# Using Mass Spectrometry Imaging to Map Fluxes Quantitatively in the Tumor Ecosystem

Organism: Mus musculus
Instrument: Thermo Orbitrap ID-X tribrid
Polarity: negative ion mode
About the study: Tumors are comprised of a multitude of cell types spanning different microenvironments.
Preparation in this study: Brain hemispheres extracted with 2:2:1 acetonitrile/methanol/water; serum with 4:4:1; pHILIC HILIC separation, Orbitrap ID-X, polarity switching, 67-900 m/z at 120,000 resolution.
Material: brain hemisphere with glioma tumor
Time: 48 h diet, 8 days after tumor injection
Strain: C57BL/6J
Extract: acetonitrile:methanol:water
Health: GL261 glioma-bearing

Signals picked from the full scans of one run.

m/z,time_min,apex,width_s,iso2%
133.991,1.74,1.3e4,9,-
462.300,1.74,6.1e3,13,-
225.161,1.74,5.1e3,11,-
159.066,1.74,4.9e3,17,-
571.290,1.74,4.0e3,9,-
147.066,1.74,3.9e3,9,-
96.970,1.74,3.2e3,22,-
97.931,1.74,3.0e3,19,-
540.330,1.74,2.9e3,13,-
239.140,1.74,2.6e3,30,-
604.327,1.74,2.5e3,13,-
663.568,1.74,2.4e3,15,-
140.986,1.74,2.4e3,11,-
105.936,1.74,2.0e3,15,-
738.511,1.74,1.9e3,28,-
90.010,1.74,1.7e3,26,-
480.310,1.77,2.2e4,11,-
478.294,1.77,1.3e4,13,-
582.342,1.77,1.1e4,11,-
436.284,1.77,7.6e3,11,-
500.279,1.77,6.8e3,15,-
237.092,1.77,2.3e3,11,-
597.304,1.77,2.1e3,19,-
452.279,1.80,3.0e4,9,-
190.054,1.80,1.5e4,7,-
145.014,1.80,1.2e4,7,-
99.925,1.80,1.2e4,17,-
114.936,1.80,6.6e3,17,-
100.926,1.80,6.3e3,15,-
409.237,1.80,5.9e3,9,-
112.050,1.80,5.4e3,15,-
129.056,1.80,4.0e3,15,-
290.776,1.80,2.3e3,11,-
435.253,1.80,2.0e3,11,-
241.996,1.80,1.8e3,11,-
524.299,1.80,1.7e3,15,-
143.035,1.83,1.9e4,7,-
125.035,1.83,1.8e4,7,-
127.004,1.83,1.6e4,5,-
175.025,1.83,1.4e4,9,-
407.281,1.83,1.3e4,5,-
204.124,1.83,1.1e4,5,-
147.066,1.83,1.0e4,7,-
159.030,1.83,1.0e4,5,-
157.014,1.83,1.0e4,5,-
79.957,1.83,1.0e4,5,-
123.902,1.83,8.1e3,9,-
125.024,1.83,7.2e3,7,-
155.035,1.83,7.2e3,5,-
161.045,1.83,6.2e3,5,-
122.044,1.83,6.1e3,5,-
103.004,1.83,6.0e3,9,-
80.965,1.83,4.8e3,13,-
123.045,1.83,4.5e3,7,-
183.066,1.83,4.1e3,7,-
283.119,1.83,3.4e3,7,-
116.934,1.83,3.3e3,7,-
187.061,1.83,3.2e3,7,-
158.082,1.83,2.8e3,11,-
157.051,1.83,2.7e3,15,-
265.148,1.83,2.6e3,20,-
154.087,1.83,2.6e3,13,-
189.077,1.83,2.3e3,11,-
88.004,1.83,2.1e3,20,-
138.020,1.83,2.1e3,11,-
125.899,1.83,1.9e3,18,-
203.092,1.83,1.8e3,11,-
134.047,1.86,3.2e4,9,-
236.005,1.86,3.0e4,5,-
71.014,1.86,2.9e4,7,-
187.109,1.86,2.2e4,7,-
113.036,1.86,2.1e4,7,-
139.004,1.86,2.0e4,7,-
241.083,1.86,2.0e4,7,-
113.024,1.86,1.7e4,5,-
173.495,1.86,1.6e4,7,-
141.019,1.86,1.6e4,9,-
772.436,1.86,1.5e4,5,-
75.962,1.86,1.4e4,33,-
164.002,1.86,1.2e4,5,-
205.035,1.86,1.2e4,9,-
173.046,1.86,9.8e3,5,-
161.009,1.86,9.4e3,11,-
137.036,1.86,9.1e3,7,-
171.030,1.86,8.9e3,5,-
97.029,1.86,8.5e3,7,-
77.970,1.86,8.4e3,18,-
770.928,1.86,8.4e3,5,-
179.035,1.86,7.8e3,5,-
79.030,1.86,7.5e3,7,-
160.061,1.86,7.4e3,7,-
145.051,1.86,7.4e3,9,-
83.014,1.86,7.3e3,7,-
183.030,1.86,7.0e3,5,-
151.051,1.86,6.7e3,7,-
92.022,1.86,6.6e3,20,-
131.071,1.86,6.5e3,9,-
173.082,1.86,6.1e3,7,-
130.050,1.86,6.1e3,11,-
143.108,1.86,5.0e3,7,-
189.040,1.86,4.9e3,9,-
175.061,1.86,4.8e3,9,-
127.040,1.86,4.7e3,5,-
221.030,1.86,4.5e3,7,-
185.046,1.86,4.0e3,9,-
136.040,1.86,3.8e3,7,-
134.894,1.86,3.8e3,9,-
177.040,1.86,3.6e3,9,-
201.040,1.86,3.6e3,7,-
95.025,1.86,3.2e3,36,-
130.087,1.86,3.2e3,16,-
99.045,1.86,2.9e3,9,-
155.002,1.86,2.6e3,13,-
217.108,1.86,2.6e3,7,-
86.025,1.86,2.2e3,7,-
142.051,1.86,2.1e3,15,-
111.045,1.86,2.1e3,9,-
166.017,1.89,3.2e4,7,-
468.741,1.89,2.5e4,7,-
95.980,1.89,2.3e4,14,-
189.004,1.89,1.3e4,7,-
78.959,1.89,1.1e4,9,-
88.040,1.89,8.4e3,9,-
140.986,1.89,4.8e3,9,-
96.985,1.89,4.1e3,16,-
102.055,1.89,4.0e3,9,-
147.030,1.89,3.4e3,11,-
126.903,1.89,3.1e3,16,-
339.200,1.89,3.0e3,35,-
482.758,1.92,2.2e4,11,-
468.241,1.92,1.4e4,11,-
117.019,1.92,9.9e3,11,-
89.045,1.92,5.4e3,7,-
89.003,1.92,5.3e3,11,-
181.051,1.95,7.7e3,11,-
281.099,1.95,7.2e3,9,-
325.184,1.95,6.5e3,37,-
89.017,1.95,3.6e3,14,-
265.149,1.95,1.9e3,13,-
252.088,1.95,1.7e3,7,-
166.015,1.98,5.2e3,7,-
708.348,1.98,2.5e3,15,-
137.061,1.98,1.6e3,7,-
88.041,2.01,2.4e4,11,-
400.055,2.01,1.9e3,11,-
762.512,2.01,1.7e3,9,-
316.122,2.04,2.5e3,15,-
322.078,2.04,2.0e3,9,-
325.185,2.07,7.6e3,18,-
297.154,2.07,3.4e3,18,-
115.020,2.07,3.1e3,22,-
348.953,2.07,3.0e3,23,-
190.072,2.07,2.2e3,15,-
482.758,2.10,7.1e3,9,-
89.004,2.10,5.4e3,7,-
78.959,2.10,4.3e3,9,-
192.998,2.10,3.6e3,13,-
468.236,2.10,1.7e3,18,-
89.017,2.13,1.0e4,14,-
89.033,2.13,4.2e3,20,-
89.037,2.13,3.0e3,20,-
89.075,2.13,2.8e3,29,-
293.034,2.13,2.5e3,11,-
89.043,2.13,2.3e3,20,-
263.042,2.13,2.0e3,16,-
192.002,2.13,1.7e3,9,-
270.976,2.16,2.9e4,16,11
181.050,2.16,2.5e4,7,-
187.038,2.16,2.1e4,7,-
288.987,2.16,7.3e3,13,-
115.021,2.16,7.1e3,16,-
227.067,2.16,6.5e3,16,-
88.773,2.16,4.3e3,18,-
222.012,2.16,1.9e3,13,-
87.009,2.19,3.1e4,11,-
270.976,2.19,2.8e4,18,-
173.495,2.19,1.5e4,20,-
89.029,2.19,1.4e4,9,-
89.028,2.19,1.4e4,14,-
269.980,2.19,7.0e3,9,-
88.990,2.19,4.7e3,9,-
88.973,2.19,3.8e3,16,-
196.029,2.19,3.7e3,13,-
89.013,2.19,3.6e3,14,-
89.050,2.19,3.6e3,18,-
288.987,2.19,3.5e3,20,-
89.076,2.19,3.2e3,23,-
88.993,2.19,3.1e3,16,-
89.058,2.19,3.0e3,11,-
89.276,2.19,2.6e3,20,-
89.055,2.19,2.6e3,20,-
89.036,2.19,2.6e3,23,-
88.996,2.19,2.6e3,22,-
88.998,2.19,2.5e3,18,-
88.993,2.19,2.2e3,20,-
89.042,2.19,2.2e3,20,-
89.008,2.19,2.1e3,14,-
298.990,2.19,2.0e3,24,-
89.056,2.19,2.0e3,22,-
221.012,2.22,2.6e4,14,-
